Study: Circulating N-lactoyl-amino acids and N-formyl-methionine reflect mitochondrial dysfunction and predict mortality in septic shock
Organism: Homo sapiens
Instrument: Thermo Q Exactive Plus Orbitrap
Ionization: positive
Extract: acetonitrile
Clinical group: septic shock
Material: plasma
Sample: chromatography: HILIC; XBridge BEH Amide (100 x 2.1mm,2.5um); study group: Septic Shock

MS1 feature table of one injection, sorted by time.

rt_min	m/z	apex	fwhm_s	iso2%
5.43	571.890	1.5e6	5	-
5.43	669.867	1.3e6	5	-
5.43	573.889	6.6e5	5	-
5.43	332.817	5.8e5	8	-
5.43	166.951	5.0e5	9	-
5.43	512.874	4.8e5	8	-
5.43	755.033	4.7e5	5	-
5.43	136.886	4.6e5	9	-
5.43	274.910	4.4e5	8	-
5.43	668.737	4.3e5	6	-
5.43	532.806	4.2e5	8	-
5.43	851.011	3.9e5	3	-
5.43	263.002	3.4e5	7	-
5.43	412.764	3.2e5	7	-
5.43	706.695	2.9e5	9	-
5.43	474.784	2.9e5	9	-
5.43	416.895	2.4e5	12	-
5.43	474.765	2.1e5	7	-
5.43	632.760	2.0e5	14	-
5.43	176.865	1.8e5	14	-
5.43	552.809	1.7e5	5	-
5.43	514.872	1.7e5	6	-
5.43	234.796	1.5e5	13	-
5.43	430.794	1.5e5	13	-
5.45	434.867	9.1e5	9	-
5.45	374.809	8.8e5	9	-
5.45	138.920	7.8e5	17	-
5.45	194.905	6.2e5	12	-
5.45	158.021	5.4e5	6	-
5.45	570.762	3.2e5	8	-
5.45	320.877	2.9e5	9	-
5.45	608.718	2.8e5	6	-
5.45	804.672	2.8e5	9	-
5.45	138.932	2.4e5	6	-
5.45	589.749	2.3e5	5	-
5.45	514.833	2.2e5	6	-
5.45	114.893	1.9e5	14	-
5.45	534.805	1.8e5	10	-
5.45	624.749	1.8e5	5	-
5.45	572.760	1.6e5	6	-
5.45	137.819	1.6e5	9	-
5.45	526.772	1.6e5	6	-
5.45	610.716	1.5e5	5	-
5.45	434.830	1.4e5	13	-
5.45	632.803	1.3e5	9	-
5.45	222.900	1.3e5	6	-
5.47	709.008	2.1e6	5	33
5.47	316.920	2.1e6	9	25
5.47	274.852	2.0e6	13	-
5.47	334.874	2.0e6	10	-
5.47	764.737	1.7e6	7	56
5.47	140.936	1.6e6	13	-
5.47	628.803	1.5e6	8	41
5.47	568.783	1.5e6	8	55
5.47	530.827	1.5e6	8	-
5.47	486.838	1.2e6	7	-
5.47	532.845	1.1e6	7	-
5.47	822.779	1.1e6	6	60
5.47	630.823	1.1e6	6	-
5.47	180.872	1.0e6	15	-
5.47	862.714	9.9e5	7	64
5.47	122.925	9.3e5	13	-
5.47	318.879	8.7e5	9	-
5.47	472.785	8.0e5	8	-
5.47	584.815	7.6e5	7	-
5.47	414.897	7.4e5	8	-
5.47	960.692	6.9e5	6	-
5.47	336.872	6.8e5	9	-
5.47	532.826	6.7e5	8	-
5.47	268.982	6.4e5	6	-
5.47	488.836	6.0e5	7	-
5.47	112.896	5.9e5	14	-
5.47	388.861	5.8e5	9	-
5.47	630.782	5.7e5	8	-
5.47	220.902	5.7e5	9	-
5.47	962.689	5.5e5	6	-
5.47	428.796	4.3e5	8	-
5.47	376.825	4.0e5	8	-
5.47	294.880	3.9e5	9	-
5.47	728.801	3.8e5	5	-
5.47	715.748	3.7e5	5	-
5.47	432.851	3.5e5	8	-
5.47	632.782	3.4e5	7	-
5.47	920.756	3.3e5	5	-
5.47	618.771	3.3e5	5	-
5.47	716.747	3.3e5	5	-
5.47	365.087	3.2e5	8	-
5.47	376.807	3.1e5	9	-
5.47	356.855	2.8e5	10	-
5.47	138.933	2.6e5	12	-
5.47	474.803	2.5e5	7	-
5.47	768.713	2.5e5	9	-
5.47	84.911	2.4e5	15	-
5.47	109.917	2.3e5	14	-
5.47	180.966	2.3e5	14	-
5.47	866.689	2.2e5	5	-
5.47	670.758	2.2e5	6	-
5.47	416.855	2.1e5	6	-
5.47	315.879	2.1e5	7	-
5.47	236.903	2.1e5	8	-
